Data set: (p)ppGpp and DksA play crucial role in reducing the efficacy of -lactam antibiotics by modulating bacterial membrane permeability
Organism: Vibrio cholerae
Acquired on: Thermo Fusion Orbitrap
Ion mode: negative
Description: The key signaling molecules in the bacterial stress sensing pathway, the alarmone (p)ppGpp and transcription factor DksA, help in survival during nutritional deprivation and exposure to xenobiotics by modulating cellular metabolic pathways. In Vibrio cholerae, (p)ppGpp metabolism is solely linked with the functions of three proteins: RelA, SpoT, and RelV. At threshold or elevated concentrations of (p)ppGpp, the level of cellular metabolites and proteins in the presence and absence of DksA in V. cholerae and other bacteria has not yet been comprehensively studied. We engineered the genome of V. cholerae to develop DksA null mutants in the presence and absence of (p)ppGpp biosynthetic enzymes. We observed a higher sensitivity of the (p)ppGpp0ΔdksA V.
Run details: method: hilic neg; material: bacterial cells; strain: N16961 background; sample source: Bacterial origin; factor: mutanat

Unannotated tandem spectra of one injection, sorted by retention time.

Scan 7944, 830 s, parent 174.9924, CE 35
[109.0035   143, 108.9718   157, 95.9769   167, 95.0129   170, 59.0135   1000]

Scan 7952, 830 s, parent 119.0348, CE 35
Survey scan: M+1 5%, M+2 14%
[59.0135   1000]

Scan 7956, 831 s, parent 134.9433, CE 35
[100.0317   511, 59.9345   506, 59.0134   1000]

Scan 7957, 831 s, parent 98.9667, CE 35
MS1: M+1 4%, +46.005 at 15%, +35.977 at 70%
[61.0445   228, 60.9926   1000, 59.0134   652, 56.9361   256]

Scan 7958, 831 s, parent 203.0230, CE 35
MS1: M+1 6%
[173.5441   220, 143.1071   305, 140.6700   118, 125.6403   104, 104.6442   101, 101.4062   108, 96.1725   105, 92.5584   105, 85.1511   99, 71.2776   94, 69.2656   100, 59.0135   1000]

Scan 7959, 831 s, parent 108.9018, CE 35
[104.8104   820, 97.1862   871, 91.0300   1000, 84.6339   760, 84.5205   754, 80.2356   865, 74.9558   732, 63.2094   878]

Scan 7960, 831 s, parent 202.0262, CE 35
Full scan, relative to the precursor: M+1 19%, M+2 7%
[106.9911   89, 95.9997   68, 94.0367   70, 84.0424   73, 60.0166   86, 59.0135   1000]

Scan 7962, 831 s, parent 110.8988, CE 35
[98.4117   745, 96.0145   1000, 70.9243   829, 63.3162   792]

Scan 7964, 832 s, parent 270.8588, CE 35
[245.9582   875, 219.1836   1000, 89.8996   728, 66.0253   822, 59.0137   761]

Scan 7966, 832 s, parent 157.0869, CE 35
[59.0135   1000]

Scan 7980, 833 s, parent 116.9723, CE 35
[105.7017   376, 94.7256   414, 90.7376   400, 89.9966   368, 66.3921   364, 59.0134   1000, 58.5563   384, 58.2897   382, 55.6299   408, 54.6696   396]

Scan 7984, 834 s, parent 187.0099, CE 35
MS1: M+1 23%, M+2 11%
[157.8202   408, 150.0006   524, 149.9824   546, 112.8695   418, 95.8556   402, 75.0349   381, 59.0134   1000]

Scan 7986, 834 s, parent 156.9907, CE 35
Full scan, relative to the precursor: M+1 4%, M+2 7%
[59.0135   1000]

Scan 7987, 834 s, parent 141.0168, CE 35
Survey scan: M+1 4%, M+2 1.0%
[59.0135   1000]

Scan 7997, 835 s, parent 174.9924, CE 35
[170.0895   231, 150.0997   178, 100.8561   159, 90.9172   182, 78.0456   161, 76.9726   190, 69.8854   149, 59.0135   1000, 52.0568   167]

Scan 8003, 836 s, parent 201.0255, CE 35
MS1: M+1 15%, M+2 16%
[201.0250   87, 188.9863   31, 186.9211   28, 159.0142   37, 151.8641   28, 128.0370   30, 60.0800   26, 59.0135   1000, 58.9269   27]

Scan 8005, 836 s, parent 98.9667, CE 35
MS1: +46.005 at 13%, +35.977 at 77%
[96.8528   215, 60.9926   1000, 59.0135   289, 56.9548   224, 55.3843   223, 55.2300   225]

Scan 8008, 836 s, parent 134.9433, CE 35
[120.0920   505, 119.8978   480, 107.0357   584, 59.0134   1000]

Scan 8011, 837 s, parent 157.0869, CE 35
[59.0135   1000]

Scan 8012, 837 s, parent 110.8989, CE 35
[104.8789   948, 95.0836   1000, 91.1285   938, 88.9911   917]

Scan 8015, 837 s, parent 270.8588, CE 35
[213.3532   388, 173.5557   1000, 59.0134   392, 58.2010   315, 56.4731   412, 54.0064   339]

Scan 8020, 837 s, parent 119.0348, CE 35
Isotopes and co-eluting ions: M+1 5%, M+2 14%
[59.0135   1000]

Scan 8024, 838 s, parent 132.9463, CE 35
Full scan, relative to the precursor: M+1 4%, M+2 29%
[116.2409   139, 114.0430   145, 111.2073   154, 82.4016   155, 73.0478   149, 69.1173   139, 59.0136   1000, 54.2708   145, 53.5214   149]

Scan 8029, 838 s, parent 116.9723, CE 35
[112.0765   207, 99.9253   246, 73.0290   320, 59.0133   1000]

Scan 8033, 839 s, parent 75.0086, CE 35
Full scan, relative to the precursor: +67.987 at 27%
[75.0082   1000, 72.8933   340, 72.6282   419, 60.8536   388, 57.3198   418, 53.7414   412]

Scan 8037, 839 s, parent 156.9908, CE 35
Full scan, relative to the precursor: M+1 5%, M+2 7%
[59.0135   1000]

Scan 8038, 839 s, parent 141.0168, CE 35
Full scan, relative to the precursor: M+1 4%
[59.0135   1000]

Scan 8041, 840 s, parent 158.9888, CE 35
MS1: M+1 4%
[61.0175   49, 60.0168   22, 59.0135   1000]

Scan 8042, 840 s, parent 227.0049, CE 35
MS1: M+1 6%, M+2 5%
[177.0357   48, 166.9831   219, 148.9727   105, 59.0135   1000]

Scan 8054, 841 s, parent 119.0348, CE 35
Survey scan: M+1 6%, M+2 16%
[59.0135   1000]

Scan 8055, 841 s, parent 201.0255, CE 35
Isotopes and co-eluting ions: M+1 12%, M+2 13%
[201.0247   60, 157.0350   53, 126.0288   22, 59.0135   1000]

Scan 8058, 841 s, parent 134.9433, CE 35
[123.7673   432, 114.7047   486, 107.8940   401, 107.0359   399, 89.4114   499, 59.5320   421, 59.0134   1000, 56.8465   430]

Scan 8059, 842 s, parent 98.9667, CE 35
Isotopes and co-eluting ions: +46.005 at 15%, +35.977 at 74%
[95.6267   239, 88.7797   229, 75.7772   253, 71.7856   289, 69.9077   251, 60.9926   1000, 59.0134   583, 52.1485   219]

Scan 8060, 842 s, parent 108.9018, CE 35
[98.7911   767, 72.5628   684, 54.1680   769, 53.0193   1000]

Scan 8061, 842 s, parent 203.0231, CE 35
[143.1073   240, 106.8840   115, 91.8800   101, 59.0135   1000]

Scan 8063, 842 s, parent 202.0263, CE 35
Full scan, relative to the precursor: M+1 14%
[194.1930   118, 131.0007   111, 122.0407   110, 66.0302   107, 59.0135   1000]

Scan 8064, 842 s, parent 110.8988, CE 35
[80.7167   1000, 74.7820   769, 64.7713   894, 64.3662   780]

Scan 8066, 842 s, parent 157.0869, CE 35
[59.0135   1000]

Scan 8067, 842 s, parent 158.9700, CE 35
[61.0176   63, 60.0167   20, 59.0135   1000]

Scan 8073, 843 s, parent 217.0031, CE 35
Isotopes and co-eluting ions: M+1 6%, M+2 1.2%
[217.0026   99, 174.9919   286, 85.9756   45, 59.0135   1000]

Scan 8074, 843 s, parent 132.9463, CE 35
[105.7558   154, 73.7880   136, 64.4092   130, 61.2112   134, 59.0135   1000]

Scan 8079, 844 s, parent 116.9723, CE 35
[93.8546   292, 73.0291   484, 65.6471   294, 60.5869   278, 59.1303   266, 59.0135   1000, 55.9869   297, 55.5931   325]

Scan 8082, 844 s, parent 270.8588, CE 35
[205.2121   389, 193.9804   422, 141.0674   441, 59.0135   1000]

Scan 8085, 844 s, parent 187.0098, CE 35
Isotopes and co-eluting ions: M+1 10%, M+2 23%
[159.0148   429, 117.0787   330, 98.0485   312, 59.0133   1000]

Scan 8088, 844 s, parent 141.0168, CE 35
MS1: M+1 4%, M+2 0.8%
[59.0135   1000]

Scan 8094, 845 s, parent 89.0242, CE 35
[89.0240   1000, 66.4959   350, 63.2652   375, 61.8666   381, 53.4589   408, 52.2000   353, 50.0376   389]

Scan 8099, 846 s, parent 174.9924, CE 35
[170.6507   143, 145.6458   183, 143.1400   158, 137.7774   164, 82.8086   164, 79.4952   150, 67.9079   154, 64.6548   149, 61.5158   158, 61.2614   148, 59.7036   136, 59.0135   1000]

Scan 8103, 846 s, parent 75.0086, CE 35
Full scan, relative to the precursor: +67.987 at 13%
[75.0085   1000, 54.6646   391]

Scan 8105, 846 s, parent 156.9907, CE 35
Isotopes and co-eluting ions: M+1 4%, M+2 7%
[59.0135   1000]

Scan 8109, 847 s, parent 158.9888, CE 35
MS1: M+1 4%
[61.0176   61, 60.0168   28, 59.0135   1000]

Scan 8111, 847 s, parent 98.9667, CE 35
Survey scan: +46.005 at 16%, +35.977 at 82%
[91.0006   263, 75.1974   288, 69.2911   243, 63.2886   290, 61.5724   278, 60.9926   1000, 59.0134   498, 58.7739   289]

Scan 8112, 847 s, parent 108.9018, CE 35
[107.0287   1000, 99.9791   788, 89.0583   856, 85.9297   807]

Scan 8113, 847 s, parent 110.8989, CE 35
[64.1990   1000, 60.6125   953, 53.6047   863]

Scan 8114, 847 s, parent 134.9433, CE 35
[124.6870   712, 115.2619   656, 111.7733   571, 98.3605   606, 81.7594   574, 69.3523   658, 68.3089   613, 59.0135   1000]

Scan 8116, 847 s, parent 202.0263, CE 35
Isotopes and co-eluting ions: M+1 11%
[199.8634   103, 178.7837   101, 167.9608   96, 162.0085   112, 110.8955   110, 99.0224   117, 95.9800   96, 84.9146   105, 80.8822   98, 60.0168   117, 59.0135   1000, 58.0890   101, 57.8923   92]

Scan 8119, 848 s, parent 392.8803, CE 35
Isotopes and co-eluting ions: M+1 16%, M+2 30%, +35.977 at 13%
[326.3931   263, 187.1160   209, 176.8256   220, 173.8668   215, 156.9901   342, 141.1548   223, 141.0163   254, 84.9842   202, 67.9845   189, 59.0135   1000]

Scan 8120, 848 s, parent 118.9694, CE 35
[59.0136   1000]

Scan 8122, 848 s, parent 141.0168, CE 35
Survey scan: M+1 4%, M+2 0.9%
[59.0135   1000]

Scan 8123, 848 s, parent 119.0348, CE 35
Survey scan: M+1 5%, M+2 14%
[59.0135   1000]

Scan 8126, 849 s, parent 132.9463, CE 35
[124.7987   115, 102.2480   123, 100.9088   122, 97.6051   162, 78.1978   132, 74.6312   127, 59.0135   1000, 57.3528   137, 57.2099   130, 52.2447   117]

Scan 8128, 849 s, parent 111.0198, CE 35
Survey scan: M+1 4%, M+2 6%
[111.0195   1000, 107.0435   322, 86.8669   300, 81.8892   339, 53.9084   322]

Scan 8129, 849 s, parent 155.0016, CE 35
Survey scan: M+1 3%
[76.9697   29, 59.0135   1000]

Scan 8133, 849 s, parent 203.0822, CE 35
[143.1071   253, 139.0435   121, 72.0637   115, 59.0135   1000]
